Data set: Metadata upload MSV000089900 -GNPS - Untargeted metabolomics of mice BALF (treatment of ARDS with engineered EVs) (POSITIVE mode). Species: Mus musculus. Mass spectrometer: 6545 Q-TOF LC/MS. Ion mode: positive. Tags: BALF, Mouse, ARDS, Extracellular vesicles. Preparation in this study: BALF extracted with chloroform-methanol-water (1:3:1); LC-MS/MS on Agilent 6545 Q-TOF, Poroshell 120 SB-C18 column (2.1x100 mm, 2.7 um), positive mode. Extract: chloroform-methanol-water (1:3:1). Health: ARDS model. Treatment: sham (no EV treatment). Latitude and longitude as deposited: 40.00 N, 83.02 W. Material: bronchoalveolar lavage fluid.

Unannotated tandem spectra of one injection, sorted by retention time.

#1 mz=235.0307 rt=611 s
68.984 6 / 68.997 9 / 83.080 3 / 84.957 8 / 92.951 18 / 114.986 4 / 134.941 3 / 143.002 3 / 145.019 4 / 170.939 8 / 172.933 8 / 172.990 15 / 173.030 25 / 173.978 4 / 178.882 7 / 185.030 5 / 188.949 8 / 190.021 4 / 217.019 100 / 235.030 5

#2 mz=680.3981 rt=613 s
97.064 7 / 569.677 7 / 598.330 7 / 620.165 7 / 654.955 6 / 660.642 7 / 663.738 8 / 665.038 6 / 665.516 7 / 667.022 14 / 671.395 7 / 672.198 7 / 672.237 6 / 672.313 9 / 673.006 7 / 675.136 7 / 676.023 7 / 677.228 7 / 677.316 8 / 677.407 7 / 677.603 7 / 678.533 7 / 678.677 13 / 678.789 9 / 678.835 10 / 680.406 100

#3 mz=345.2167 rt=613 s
67.055 3 / 84.959 7 / 155.073 3 / 159.109 6 / 165.070 2 / 173.078 2 / 182.957 1 / 185.048 5 / 186.149 6 / 197.049 6 / 236.856 1 / 249.940 1 / 264.881 3 / 266.969 8 / 276.691 1 / 276.898 3 / 276.960 2 / 280.825 1 / 280.914 5 / 285.070 3 / 290.921 3 / 290.941 2 / 292.879 7 / 293.058 3 / 294.922 3 / 294.993 4 / 295.190 1 / 295.938 4 / 309.175 3 / 313.079 2 / 313.123 3 / 314.078 2 / 325.934 1 / 327.053 11 / 327.087 1 / 345.216 100

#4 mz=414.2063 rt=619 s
69.033 13 / 102.127 28 / 124.079 38 / 145.012 19 / 189.042 32 / 195.125 14 / 233.069 69 / 259.085 11 / 277.095 7 / 290.997 13 / 293.172 8 / 306.858 8 / 331.167 14 / 348.661 15 / 349.901 6 / 350.149 18 / 352.151 6 / 363.029 5 / 365.142 7 / 370.170 13 / 379.703 5 / 392.187 22 / 392.683 15 / 393.217 7 / 395.072 4 / 396.290 6 / 414.206 100

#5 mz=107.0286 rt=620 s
59.008 5 / 74.931 25 / 75.000 9 / 77.017 6 / 88.955 5 / 89.042 8 / 92.925 11 / 93.012 6 / 99.080 1 / 104.944 5 / 107.028 100

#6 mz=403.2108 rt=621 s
232.130 2 / 370.878 1 / 371.003 1 / 371.905 2 / 385.079 1 / 395.230 3 / 397.848 1 / 399.659 1 / 403.210 100

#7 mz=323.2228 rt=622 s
253.038 1 / 282.179 1 / 290.913 2 / 291.014 1 / 306.985 2 / 310.840 3 / 317.091 1 / 317.224 1 / 323.225 100

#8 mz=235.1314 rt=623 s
58.067 12 / 63.885 5 / 74.058 3 / 76.924 10 / 81.072 28 / 82.038 54 / 82.065 3 / 84.961 39 / 86.058 3 / 95.083 8 / 106.966 5 / 116.861 3 / 122.083 40 / 127.007 28 / 128.987 11 / 129.025 30 / 170.930 16 / 173.030 27 / 173.046 48 / 186.186 24 / 188.922 24 / 188.947 48 / 189.942 22 / 198.963 14 / 217.018 57 / 218.012 6 / 235.130 100

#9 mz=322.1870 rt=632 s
135.078 17 / 136.933 30 / 151.926 100 / 151.967 6 / 156.931 56 / 210.125 26 / 240.889 38 / 248.794 12 / 257.731 7 / 269.913 32 / 271.872 44 / 272.117 58 / 277.107 6 / 289.919 25 / 289.966 16 / 290.021 24 / 303.677 20 / 313.168 9 / 314.838 35 / 314.877 5

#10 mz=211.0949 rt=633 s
84.960 100 / 84.991 5 / 148.921 96 / 149.046 71 / 149.083 94 / 190.008 33 / 193.072 80 / 193.096 18

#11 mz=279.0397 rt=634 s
67.052 16 / 70.981 100 / 71.013 3 / 77.036 14 / 84.100 17 / 84.960 61 / 87.044 18 / 130.045 21 / 148.993 41 / 182.151 41 / 184.955 30 / 186.774 9 / 193.067 21 / 194.906 17 / 196.896 27 / 205.015 35 / 232.957 36 / 233.065 29 / 236.985 65 / 246.905 22 / 260.954 70

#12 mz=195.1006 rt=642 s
84.960 100 / 86.049 5 / 98.986 4 / 133.006 17 / 147.020 18 / 148.959 42 / 149.954 10 / 151.088 7 / 177.034 7 / 180.080 11 / 190.848 10
